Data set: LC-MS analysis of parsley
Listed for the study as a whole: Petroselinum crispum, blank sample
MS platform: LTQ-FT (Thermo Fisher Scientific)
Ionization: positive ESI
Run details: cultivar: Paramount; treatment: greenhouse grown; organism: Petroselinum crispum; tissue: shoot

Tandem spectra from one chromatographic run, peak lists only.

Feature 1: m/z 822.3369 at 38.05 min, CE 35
622.9766 (100), 662.3956 (18), 732.1065 (13), 806.3754 (10), 422.8730 (7), 704.9331 (6), 788.1089 (5), 682.1603 (4)

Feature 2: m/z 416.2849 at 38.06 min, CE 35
371.2173 (100), 398.2379 (10), 388.4096 (6), 133.8397 (5), 286.1555 (5), 253.0045 (5), 402.2076 (5), 372.1538 (5), 264.9890 (4)

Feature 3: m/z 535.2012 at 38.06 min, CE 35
517.1680 (100), 287.0946 (92), 482.2040 (66), 499.2623 (41), 519.2700 (33), 356.0327 (25), 481.1080 (25), 328.3574 (20), 464.0331 (18), 247.1520 (17), 362.0391 (17), 406.3574 (16), 337.9351 (16), 371.1396 (15), 355.2597 (15), 409.3829 (13), 442.4227 (13), 388.3046 (13), 427.2239 (12), 441.3455 (12), 341.4147 (11), 443.3130 (11), 344.1810 (10), 491.1812 (10), 351.3643 (10), 199.2112 (9), 452.7947 (9), 359.2858 (8)

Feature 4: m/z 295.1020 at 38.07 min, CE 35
277.1330 (100), 259.1107 (80), 115.0175 (72), 145.0203 (58), 241.0639 (27), 96.9204 (19), 133.0199 (14), 169.1470 (10), 147.1220 (10), 175.0669 (10), 267.1844 (8), 194.9370 (6), 280.2009 (6), 253.1702 (6), 229.2536 (5), 263.2729 (4)

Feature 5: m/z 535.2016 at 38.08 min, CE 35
356.2578 (100), 517.4798 (96), 355.2036 (82), 498.8282 (75), 287.1661 (65), 482.2368 (59), 491.0279 (54), 518.7833 (47), 342.0895 (38), 359.1284 (33), 372.0707 (30), 516.7825 (29), 463.9933 (26), 485.6683 (20), 373.3316 (19), 475.2129 (19), 371.2405 (18), 234.9782 (17), 257.2807 (16), 480.7845 (15), 368.7703 (15), 395.2552 (12), 196.9836 (12), 254.1794 (12), 492.4578 (12), 438.1580 (11), 519.5956 (11), 252.9647 (11)

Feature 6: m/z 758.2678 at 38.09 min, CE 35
287.0719 (100), 288.0726 (88), 578.2167 (23), 555.4224 (17), 740.3780 (16), 281.0698 (12), 302.2978 (10), 596.4328 (9), 739.7393 (8), 722.3280 (7), 509.5668 (7), 592.4703 (6), 403.2228 (6), 557.2909 (6), 737.2536 (5), 427.3326 (5), 503.1877 (4)

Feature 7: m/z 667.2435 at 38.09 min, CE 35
648.7884 (100), 623.3785 (79), 649.8295 (64), 542.4876 (55), 621.8183 (49), 504.8793 (45), 487.2451 (38), 635.3900 (36), 607.9192 (31), 343.2056 (30), 474.3170 (24), 535.1299 (23), 431.0353 (23), 559.2678 (22), 630.8913 (21), 631.6002 (21), 403.2247 (21), 447.4672 (20), 547.2993 (20), 288.7336 (20), 489.4677 (20), 384.0531 (20), 594.4219 (19), 485.8120 (17), 349.9719 (15), 272.3067 (15), 551.1813 (14), 401.2243 (14)

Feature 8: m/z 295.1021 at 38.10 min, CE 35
276.9395 (100), 259.0020 (96), 114.9410 (69), 144.8842 (48), 133.0203 (35), 241.0968 (26), 96.9172 (21), 216.8804 (14), 168.9643 (10), 162.8549 (10), 174.8278 (10), 280.0029 (7), 228.9218 (7), 222.9565 (6), 197.0579 (6), 235.1512 (6), 127.0481 (5), 275.7080 (5), 204.9410 (4), 278.0157 (4), 130.8333 (4)

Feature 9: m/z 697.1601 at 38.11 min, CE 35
287.0962 (100), 449.0526 (55), 535.0873 (19), 329.1248 (7), 517.2266 (5)

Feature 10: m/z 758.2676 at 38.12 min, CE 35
287.0690 (100), 288.1520 (69), 578.2969 (21), 740.2437 (10), 626.2280 (10), 579.5059 (7), 556.2728 (6), 441.3896 (6), 511.6838 (5), 562.6778 (5), 555.4490 (5), 433.1619 (4), 584.1458 (4), 464.3746 (4), 403.3037 (4), 577.6057 (4)

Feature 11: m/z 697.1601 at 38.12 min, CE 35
287.1056 (100), 449.0518 (63), 534.9933 (26), 517.0520 (8), 329.0627 (8), 450.0461 (5), 288.1536 (5)

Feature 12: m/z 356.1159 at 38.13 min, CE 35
338.1388 (100), 203.0446 (21), 320.2105 (16), 321.0011 (12), 201.8851 (10), 264.3287 (9), 340.9117 (9), 115.9570 (8), 328.2584 (6), 220.7474 (5), 292.2598 (4), 307.3174 (4)

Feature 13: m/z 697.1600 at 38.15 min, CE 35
287.0438 (100), 449.0694 (55), 535.1041 (17), 329.1484 (6), 517.0878 (6)

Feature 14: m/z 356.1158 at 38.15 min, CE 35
338.2414 (100), 314.1849 (16), 310.2609 (14), 328.2661 (12), 341.1486 (12), 268.0938 (9), 299.1036 (9), 302.1393 (8), 209.1817 (8), 285.0087 (7), 295.2749 (5), 320.0292 (5), 202.9155 (4), 308.1238 (4)

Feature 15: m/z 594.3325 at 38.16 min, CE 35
415.1715 (100), 341.1458 (12)

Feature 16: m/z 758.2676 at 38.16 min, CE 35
288.0466 (100), 286.9556 (73), 583.4953 (42), 585.5847 (29), 302.2315 (27), 418.2122 (24), 610.2821 (22), 741.3074 (20), 344.9859 (19), 501.4297 (19), 664.7761 (17), 534.9479 (16), 713.0169 (15), 731.5616 (14), 595.0331 (13), 279.2597 (13), 749.9725 (12), 597.3480 (12), 408.2214 (11), 564.5427 (11), 356.0334 (10), 563.0922 (10), 635.3770 (10), 565.9293 (10), 624.9230 (10), 498.3130 (9), 517.9072 (9), 686.3499 (9)

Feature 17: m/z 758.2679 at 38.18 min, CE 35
287.2237 (100), 288.0324 (76), 741.2011 (74), 289.3271 (52), 627.1679 (41), 465.0477 (40), 578.4338 (33), 583.5841 (32), 722.8103 (22), 484.7370 (15), 460.0637 (14), 597.5634 (13), 652.7634 (12), 470.2280 (10), 319.3404 (10), 511.0182 (10), 561.4363 (10), 286.1328 (10), 595.5373 (9), 555.4532 (9), 260.2381 (8), 715.3272 (7), 403.0460 (7), 695.3803 (7), 478.2185 (7), 584.2719 (6), 372.4048 (5), 486.4507 (5)

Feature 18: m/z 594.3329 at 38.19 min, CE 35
415.1111 (100), 341.1060 (12)

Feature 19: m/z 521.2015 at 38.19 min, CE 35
341.1265 (100), 342.2000 (52), 503.1390 (21), 440.0959 (7), 358.8828 (6), 323.0341 (6), 372.2110 (5), 195.0518 (4)

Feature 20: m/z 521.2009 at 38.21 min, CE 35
342.2088 (100), 341.1506 (87), 503.3204 (25), 358.8393 (8), 311.1857 (8), 161.0290 (7), 440.3665 (5), 323.2254 (5), 485.3217 (5), 371.1309 (4)

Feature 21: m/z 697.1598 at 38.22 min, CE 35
287.0620 (100), 451.1208 (66), 288.0467 (62), 289.1290 (60), 449.1143 (33), 450.0829 (32), 537.1126 (25), 536.2346 (15), 519.1952 (11), 330.1440 (7), 535.1335 (6), 329.1282 (6), 331.2175 (4)

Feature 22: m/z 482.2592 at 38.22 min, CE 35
424.3708 (100), 464.2838 (70), 423.2750 (37), 446.8386 (25), 320.2228 (19), 465.0511 (19), 332.7507 (19), 303.0600 (18), 445.9190 (15), 436.3882 (14), 377.8336 (12), 429.2405 (11), 352.2859 (11), 285.2027 (10), 153.0192 (9), 281.2512 (8), 319.2755 (8), 314.7698 (7), 343.2489 (6), 450.1667 (6), 361.3474 (6), 267.0586 (6), 279.9787 (6), 465.6700 (6), 170.9037 (6), 301.1221 (5), 350.2032 (5), 396.2577 (5)

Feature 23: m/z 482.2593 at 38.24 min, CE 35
464.1236 (100), 424.3096 (80), 423.3565 (52), 464.8571 (48), 302.7451 (33), 436.2864 (21), 447.1529 (17), 352.1687 (17), 314.7143 (17), 401.0573 (17), 422.7486 (16), 320.0055 (15), 267.1759 (15), 345.3235 (14), 438.3709 (14), 425.2461 (14), 446.2294 (12), 153.0294 (12), 333.2546 (11), 361.2629 (9), 416.3568 (8), 396.2223 (8), 418.8957 (8), 294.9756 (8), 285.0139 (7), 301.2421 (7), 284.2411 (6), 297.2809 (6)

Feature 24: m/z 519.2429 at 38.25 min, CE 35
253.0976 (100), 254.1869 (92), 501.1998 (23), 502.1308 (14), 271.1751 (14), 306.7845 (10), 475.3013 (9), 247.0341 (6), 207.1979 (5), 433.2604 (5), 240.0957 (4)

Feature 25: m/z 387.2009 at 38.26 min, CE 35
167.1449 (100), 329.2152 (75), 369.2025 (34), 323.1530 (34), 341.1588 (31), 224.9768 (29), 163.0653 (13), 219.0193 (10), 217.1375 (10), 203.2279 (10), 312.2136 (9), 292.8090 (8), 350.9036 (8), 307.2741 (8), 372.2320 (7), 279.2189 (7), 303.0607 (5), 210.8778 (5), 139.0617 (5), 123.9481 (5), 309.2714 (5), 283.2540 (4), 300.0482 (4), 315.0909 (4), 185.0148 (4), 287.2134 (4), 157.9456 (4)

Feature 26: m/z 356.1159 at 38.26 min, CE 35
339.1259 (100), 340.0189 (61), 314.1783 (48), 279.2296 (34), 325.8468 (34), 297.2344 (31), 233.1115 (27), 304.2964 (26), 269.1012 (25), 296.1449 (23), 312.0612 (22), 338.1893 (20), 136.9679 (19), 175.1548 (17), 327.2909 (16), 205.0690 (16), 303.1354 (15), 313.1308 (15), 342.3071 (14), 152.0657 (14), 264.0735 (13), 305.8239 (13), 131.1106 (13), 195.1822 (13), 286.3126 (11), 332.8144 (11), 155.1125 (11), 209.9467 (10)

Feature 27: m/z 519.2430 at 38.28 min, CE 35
253.1259 (100), 254.1538 (98), 501.1809 (24), 307.1068 (23), 271.2112 (17), 338.9872 (6), 357.1985 (5), 387.2953 (5), 483.0861 (5), 491.1920 (4)

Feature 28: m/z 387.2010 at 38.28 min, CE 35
167.0117 (100), 323.1156 (77), 329.2372 (37), 210.9277 (29), 193.1207 (27), 225.1303 (26), 369.1654 (26), 365.9601 (24), 139.0009 (21), 359.2361 (19), 260.7906 (15), 360.3195 (13), 340.9708 (12), 371.7536 (11), 181.1284 (10), 266.2280 (9), 272.1937 (8), 188.9518 (8), 351.2244 (7), 273.0264 (7), 234.9330 (6), 254.1114 (6), 315.1586 (6), 343.1321 (6), 326.8037 (6), 314.1839 (5), 187.1971 (5), 340.2200 (5)

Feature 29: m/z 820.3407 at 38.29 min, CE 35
658.2810 (100), 754.0235 (58), 446.9722 (57), 585.9921 (53), 659.3334 (47), 464.8474 (46), 460.2710 (43), 360.1647 (42), 493.2346 (37), 570.3292 (36), 337.8691 (36), 473.8285 (34), 638.3517 (34), 654.1004 (30), 481.3970 (29), 803.7001 (27), 426.8634 (25), 453.2707 (25), 475.5134 (23), 788.3311 (23), 648.4025 (23), 734.4326 (23), 317.1124 (20), 704.9886 (20), 332.1845 (19), 776.5680 (16), 504.5569 (12), 758.2156 (9)

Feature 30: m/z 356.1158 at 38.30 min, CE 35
339.2097 (100), 137.1232 (18), 297.3282 (16), 295.8825 (16), 325.2736 (13), 328.8608 (12), 311.1118 (12), 205.1259 (10), 279.0093 (9), 195.2362 (9), 321.2887 (9), 211.8011 (8), 305.2802 (7), 255.0751 (7), 164.8359 (7), 203.1499 (6), 280.8622 (6), 130.1523 (6), 313.3633 (5), 265.1093 (5), 342.2318 (5), 282.0413 (5), 330.1832 (5), 113.1303 (5), 340.1655 (5), 335.2173 (4)

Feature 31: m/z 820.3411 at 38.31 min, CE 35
464.3998 (100), 758.2307 (72), 332.1570 (66), 730.4960 (64), 659.5392 (60), 658.5317 (52), 495.3807 (48), 802.2270 (44), 516.4528 (40), 776.1917 (39), 593.6191 (38), 576.7403 (36), 670.1830 (35), 288.1935 (35), 586.7264 (33), 786.5868 (31), 721.3737 (28), 463.1184 (28), 600.2383 (26), 639.1918 (23), 622.2784 (20), 734.2858 (17), 781.5366 (12)

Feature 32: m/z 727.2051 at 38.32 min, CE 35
433.1146 (100), 595.0414 (76), 271.0958 (52), 479.0706 (36), 317.1266 (32), 565.0923 (13)

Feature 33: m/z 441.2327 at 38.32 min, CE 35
375.2437 (100), 423.2127 (77), 309.2413 (56), 405.3130 (27), 406.2456 (24), 395.3990 (23), 174.9726 (23), 290.0129 (21), 417.2036 (20), 347.7120 (18), 403.7174 (17), 321.0322 (15), 277.2090 (15), 392.0759 (14), 289.0324 (13), 424.3008 (13), 320.1784 (12), 245.0967 (12), 240.7401 (12), 128.9896 (11), 400.2789 (11), 421.2022 (10), 427.8199 (10), 164.8730 (9), 429.5231 (8), 396.3719 (8), 192.0359 (8), 328.0638 (7)

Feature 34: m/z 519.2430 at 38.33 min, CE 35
341.1514 (100), 371.2014 (13), 353.0222 (8), 195.1480 (6), 502.2022 (6), 253.0840 (6), 255.2902 (5), 191.0397 (4)

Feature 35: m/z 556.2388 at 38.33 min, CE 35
380.2934 (100), 394.4292 (57), 537.7193 (49), 496.2690 (49), 341.0170 (46), 538.3418 (36), 519.8314 (26), 378.6831 (24), 521.4029 (23), 520.6200 (22), 482.8889 (21), 393.4691 (19), 474.8257 (19), 512.1334 (19), 494.3779 (18), 408.4582 (16), 323.2151 (15), 471.7358 (15), 355.2540 (15), 332.1699 (13), 497.2635 (12), 412.0286 (12), 491.4471 (11), 203.0013 (11), 435.2118 (10), 425.2279 (10), 311.1899 (10), 492.5018 (10)

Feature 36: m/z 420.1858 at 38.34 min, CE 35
402.2178 (100), 333.2647 (50), 223.0983 (47), 295.0473 (38), 413.7879 (18), 330.1422 (14), 343.8965 (13), 372.0530 (10), 363.7040 (10), 280.9166 (10), 349.8992 (9), 239.9974 (9), 201.2172 (8), 361.3098 (8), 254.0993 (7), 388.4419 (7), 376.3812 (6), 358.2808 (6), 153.9123 (6), 251.0068 (5), 275.1411 (5), 410.6925 (5)

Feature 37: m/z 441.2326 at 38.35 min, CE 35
375.2327 (100), 423.1481 (72), 309.0528 (65), 424.4352 (37), 240.0505 (30), 395.2422 (25), 406.2005 (18), 278.9352 (18), 175.0484 (17), 347.1080 (17), 397.2613 (15), 422.1175 (8), 352.0797 (7), 327.3040 (7), 325.8382 (7), 303.3657 (6), 387.2895 (6), 269.1558 (5), 320.2054 (5), 355.3151 (5), 391.4156 (5)

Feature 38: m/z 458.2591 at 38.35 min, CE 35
440.2950 (100), 306.2065 (39), 414.0514 (25), 422.3128 (17), 388.2818 (12), 411.8097 (11), 412.7501 (10), 448.5240 (10), 324.9947 (9), 449.9778 (9), 178.9085 (9), 308.1299 (8), 289.1660 (7), 291.1667 (7), 441.7100 (6), 415.2780 (6), 409.0818 (6), 277.9723 (5), 279.3235 (5), 443.0190 (5), 430.4886 (5), 251.2069 (5), 233.0924 (5), 264.2663 (5), 390.4431 (5), 346.1305 (5), 297.2736 (4), 421.2518 (4)

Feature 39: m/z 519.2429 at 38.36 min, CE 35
341.0651 (100), 371.2904 (21), 195.1681 (10), 353.0692 (7), 253.0611 (7), 502.3544 (6), 297.1548 (6), 255.1859 (6), 254.1831 (6), 191.0150 (5)

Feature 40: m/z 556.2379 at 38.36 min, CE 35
521.1569 (100), 538.2966 (76), 379.2239 (59), 520.5411 (58), 340.8392 (42), 537.2691 (32), 323.1488 (30), 502.9147 (23), 394.3274 (23), 496.4388 (21), 510.3640 (21), 339.6622 (18), 393.2177 (18), 380.1216 (17), 358.7439 (17), 533.9518 (17), 546.3912 (11), 476.4252 (10), 310.8441 (10), 328.7941 (9), 475.0654 (8), 371.0823 (8), 495.1326 (8), 390.9761 (7), 526.1872 (7), 412.3883 (7), 444.5013 (7), 419.9590 (6)

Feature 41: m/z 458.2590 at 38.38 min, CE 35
440.3150 (100), 306.0391 (34), 426.7298 (24), 326.1436 (18), 414.2722 (15), 422.2569 (13), 449.0905 (12), 308.9706 (11), 441.0467 (9), 296.2354 (9), 363.4485 (7), 213.0898 (7), 288.1665 (7), 350.1697 (7), 400.1902 (7), 395.2354 (6), 324.3141 (6), 295.0728 (5), 301.1014 (5), 415.2639 (5), 325.0630 (4), 396.4324 (4), 394.2238 (4)

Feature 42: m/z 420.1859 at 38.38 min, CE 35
402.3437 (100), 294.8257 (85), 258.9780 (54), 239.2499 (36), 397.2601 (27), 240.2764 (21), 251.9361 (19), 241.0996 (18), 275.2367 (18), 335.0509 (18), 290.1343 (17), 368.3838 (15), 403.3409 (14), 390.1930 (14), 401.2794 (14), 276.1522 (13), 270.7558 (12), 389.1848 (10), 246.8855 (9), 223.0432 (9), 150.1554 (7), 299.1562 (7), 256.8878 (7)

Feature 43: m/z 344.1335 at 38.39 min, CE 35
326.2019 (100), 165.0236 (72), 232.2632 (39), 147.0097 (39), 298.1075 (30), 327.0210 (29), 330.0709 (29), 286.2609 (27), 285.3079 (23), 325.3148 (22), 299.3652 (22), 314.2965 (21), 99.9708 (20), 257.9061 (18), 279.0448 (16), 272.1497 (16), 311.3064 (15), 137.9820 (15), 312.1007 (14), 183.9440 (14), 324.3577 (14), 309.1628 (13), 308.1046 (13), 134.9943 (13), 301.0598 (12), 215.1972 (11), 269.1844 (11), 152.1944 (10)

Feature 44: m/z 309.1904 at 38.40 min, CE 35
291.0997 (100), 164.9747 (50), 281.0182 (47), 147.0899 (47), 277.1325 (45), 188.9798 (38), 217.0299 (35), 263.2139 (30), 246.9802 (25), 235.1526 (24), 179.0226 (23), 180.1003 (22), 267.0309 (19), 278.2108 (19), 108.8520 (18), 234.0585 (18), 272.9408 (18), 161.1435 (18), 222.1983 (16), 202.9925 (14), 177.0136 (13), 247.9754 (11), 261.2693 (10), 267.9573 (10), 249.0653 (10), 237.2921 (9), 253.3076 (9), 231.0998 (8)

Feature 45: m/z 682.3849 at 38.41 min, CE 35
503.2172 (100)

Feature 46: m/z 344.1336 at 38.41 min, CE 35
164.9913 (100), 327.1542 (49), 147.0245 (31), 325.1061 (14), 182.0933 (9), 308.2873 (8), 298.2318 (7), 309.1226 (6), 179.9494 (6)

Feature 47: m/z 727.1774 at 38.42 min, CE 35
479.0906 (100), 317.1014 (90), 433.0684 (84), 595.1605 (62), 271.0648 (46), 565.0305 (28), 547.1366 (6)

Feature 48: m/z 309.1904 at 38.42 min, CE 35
291.1392 (100), 146.9902 (57), 281.2291 (40), 292.1274 (23), 164.8238 (22), 248.9638 (17), 273.3215 (16), 189.1304 (16), 217.0962 (15), 180.1934 (14), 279.3228 (14), 263.0414 (11), 294.2080 (11), 136.9794 (10), 222.0291 (9), 206.0795 (9), 277.1385 (9), 185.1388 (8), 276.2172 (8), 231.9337 (8), 138.9344 (8), 282.1989 (7), 266.3300 (7), 251.0667 (7), 247.0532 (6), 193.0688 (6), 223.1011 (5), 292.9925 (5)

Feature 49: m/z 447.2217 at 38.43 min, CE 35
429.1212 (100), 297.0905 (37), 298.2605 (32), 401.1443 (28), 285.0927 (26), 403.1856 (24), 437.8878 (15), 267.1704 (14), 315.2919 (13), 399.2170 (11), 318.1949 (11), 411.1077 (10), 283.2479 (9), 425.1216 (9), 319.3336 (9), 359.0396 (9), 202.8842 (8), 269.0213 (8), 345.1699 (7), 415.1880 (6), 375.1955 (6), 361.3561 (6), 138.9820 (6), 389.1560 (6), 393.1872 (6), 242.2590 (6), 263.1141 (5), 309.2719 (5)

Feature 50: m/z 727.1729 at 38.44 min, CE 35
479.0474 (100), 317.0551 (92), 433.2009 (53), 595.0510 (42), 271.1500 (30), 565.1226 (23), 547.1331 (6)

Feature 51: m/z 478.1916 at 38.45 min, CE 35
320.8358 (100), 338.9047 (66), 162.9068 (24), 338.2604 (14), 319.9768 (14), 144.9157 (11), 284.9106 (10), 460.2529 (10), 302.9971 (8), 302.1345 (5)
